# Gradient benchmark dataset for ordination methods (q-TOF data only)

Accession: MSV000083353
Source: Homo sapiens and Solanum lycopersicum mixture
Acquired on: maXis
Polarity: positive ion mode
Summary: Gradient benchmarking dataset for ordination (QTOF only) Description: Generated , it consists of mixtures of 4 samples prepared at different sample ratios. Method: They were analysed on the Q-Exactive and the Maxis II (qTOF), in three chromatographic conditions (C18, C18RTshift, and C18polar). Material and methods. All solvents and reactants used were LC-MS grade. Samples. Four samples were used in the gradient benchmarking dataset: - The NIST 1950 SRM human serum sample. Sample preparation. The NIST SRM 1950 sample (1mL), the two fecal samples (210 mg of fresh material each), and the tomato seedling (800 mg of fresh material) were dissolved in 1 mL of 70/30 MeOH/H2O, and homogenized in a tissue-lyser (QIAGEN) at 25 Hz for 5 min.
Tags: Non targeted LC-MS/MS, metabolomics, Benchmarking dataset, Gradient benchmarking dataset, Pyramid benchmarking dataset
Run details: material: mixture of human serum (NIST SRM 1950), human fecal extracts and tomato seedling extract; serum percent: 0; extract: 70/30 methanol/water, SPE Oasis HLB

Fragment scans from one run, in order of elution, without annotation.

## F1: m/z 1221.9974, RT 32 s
peak 697.5085 5
peak 1221.9825 100

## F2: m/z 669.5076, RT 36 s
peak 475.9973 4
peak 477.9940 5
peak 540.0143 17
peak 541.0142 4
peak 558.0229 7
peak 582.0319 4
peak 602.0300 20
peak 603.0261 6
peak 622.0290 100
peak 623.0356 11

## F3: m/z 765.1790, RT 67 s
peak 155.0338 8
peak 159.0926 5
peak 317.0875 7
peak 324.0203 6
peak 331.0968 7
peak 463.1423 97
peak 464.1475 15
peak 465.1345 5
peak 519.9950 5
peak 540.0056 9
peak 602.0218 8
peak 622.0169 5
peak 633.1409 5
peak 677.9718 5
peak 705.9919 6
peak 765.1833 100

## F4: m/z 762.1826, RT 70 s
peak 243.0094 4
peak 299.0385 5
peak 303.0492 8
peak 324.0171 5
peak 331.0945 5
peak 332.9583 4
peak 347.0721 6
peak 463.1394 100
peak 464.1025 6
peak 464.1464 7
peak 518.0009 4
peak 533.0759 5
peak 597.1310 4
peak 602.0212 6
peak 622.0397 4
peak 634.1564 6
peak 677.9571 10
peak 691.9317 4
peak 695.9692 4
peak 721.9482 11
peak 739.9540 6

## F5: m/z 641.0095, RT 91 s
peak 121.0597 4
peak 333.0606 6
peak 393.9771 5
peak 455.9878 10
peak 518.0118 4
peak 519.9888 5
peak 522.0005 5
peak 540.0091 4
peak 562.0139 5
peak 582.0359 5
peak 602.0206 100
peak 603.0338 15
peak 622.0358 8
peak 637.9818 6
peak 641.0152 4

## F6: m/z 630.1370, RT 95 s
peak 129.0563 6
peak 182.9970 4
peak 185.0135 6
peak 201.0073 13
peak 203.0214 6
peak 219.0177 19
peak 237.0295 6
peak 303.0476 100
peak 304.0574 17
peak 305.0536 4
peak 324.0254 8
peak 325.0315 12
peak 331.1012 68
peak 340.9960 9
peak 347.0596 6
peak 359.0137 4
peak 377.0150 35
peak 395.0279 12
peak 419.0252 15
peak 485.0298 13
peak 487.0801 8
peak 503.0462 10

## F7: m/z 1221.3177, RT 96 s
peak 129.0553 3
peak 303.0486 100
peak 304.0526 16
peak 465.1007 14
peak 466.1053 3

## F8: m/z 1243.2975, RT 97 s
peak 303.0479 14
peak 304.0537 3
peak 331.0958 3
peak 629.0485 5
peak 633.1411 100
peak 634.1437 27
peak 635.1481 7
peak 649.1107 2
peak 951.1473 2

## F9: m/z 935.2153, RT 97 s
peak 97.0309 4
peak 129.0547 10
peak 219.0154 5
peak 237.0272 5
peak 303.0491 100
peak 304.0536 18
peak 305.0557 5
peak 325.0624 4
peak 334.0666 5
peak 347.0643 5
peak 419.0248 10
peak 465.0900 4
peak 476.0809 5
peak 485.0309 4
peak 487.0516 4
peak 503.0435 6
peak 630.1339 10
peak 630.6381 6
peak 631.1016 13
peak 632.0937 5
peak 649.1022 44
peak 650.1122 13

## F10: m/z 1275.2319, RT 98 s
peak 303.0489 10
peak 363.0400 5
peak 502.0200 4
peak 503.0199 7
peak 517.0244 5
peak 518.0100 5
peak 519.0201 71
peak 520.0255 24
peak 521.0217 10
peak 633.1463 20
peak 634.1461 4
peak 649.1012 7
peak 656.0134 6
peak 657.0091 5
peak 658.0045 100
peak 659.0065 42
peak 660.0043 7
peak 661.0115 5
peak 665.0772 28
peak 666.0792 10
peak 667.0938 5
peak 951.1453 5

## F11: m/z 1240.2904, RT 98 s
peak 303.0514 23
peak 304.0581 4
peak 331.1028 4
peak 629.0574 2
peak 630.1299 2
peak 633.1415 100
peak 634.1470 16
peak 635.1482 2
peak 649.1141 5
peak 951.1437 3

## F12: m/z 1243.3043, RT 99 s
peak 303.0495 11
peak 304.0505 3
peak 331.0991 4
peak 629.0499 7
peak 633.1425 100
peak 634.1465 29
peak 635.1472 8
peak 649.1038 2
